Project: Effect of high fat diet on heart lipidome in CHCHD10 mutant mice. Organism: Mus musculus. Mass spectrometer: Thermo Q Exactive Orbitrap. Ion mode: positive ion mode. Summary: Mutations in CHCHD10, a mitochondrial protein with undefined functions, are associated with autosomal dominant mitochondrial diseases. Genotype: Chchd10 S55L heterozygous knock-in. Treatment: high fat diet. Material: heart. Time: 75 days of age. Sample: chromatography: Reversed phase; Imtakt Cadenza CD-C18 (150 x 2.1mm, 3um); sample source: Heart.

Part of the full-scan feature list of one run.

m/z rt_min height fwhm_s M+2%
980.8624 23.69 1.0e7 8 -
966.8474 23.69 6.6e6 8 -
946.7837 23.71 9.9e7 10 -
920.7684 23.73 1.3e8 10 -
858.7534 23.79 7.7e6 11 -
884.7690 23.81 1.0e7 8 -
998.8143 23.81 1.0e7 12 -
922.7838 23.83 3.1e8 8 -
972.7992 23.83 2.7e7 17 -
927.7391 23.83 1.1e7 7 -
794.7221 23.87 1.8e7 11 -
846.7532 23.91 2.0e8 10 18
820.7374 23.91 6.5e7 11 -
940.8335 23.91 7.4e6 13 -
898.7842 23.93 1.5e9 10 21
872.7689 23.93 7.9e8 11 20
982.8777 23.93 4.5e7 10 29
968.8624 23.93 3.1e7 10 25
903.7392 23.93 2.8e7 13 -
877.7244 23.93 1.4e7 12 -
954.8459 23.93 8.1e6 11 -
956.8617 23.95 2.8e7 10 23
942.8458 23.95 2.0e7 8 -
975.8184 23.97 2.0e7 20 -
881.7581 23.97 6.6e6 10 34
948.7993 24.01 1.4e8 20 -
974.8147 24.03 2.9e7 20 -
1000.8300 24.03 9.2e6 22 -
886.7847 24.07 3.9e7 8 22
860.7692 24.07 2.8e7 8 21
808.7377 24.07 7.2e6 12 -
924.7992 24.09 4.7e8 11 -
950.8145 24.09 2.1e8 11 -
929.7545 24.09 1.5e7 8 -
912.7996 24.09 1.2e7 11 -
834.7533 24.09 1.2e7 11 -
1008.8928 24.09 1.0e7 12 -
976.8304 24.11 3.6e7 19 -
994.8773 24.11 6.7e6 12 -
829.7971 24.17 2.6e8 10 17
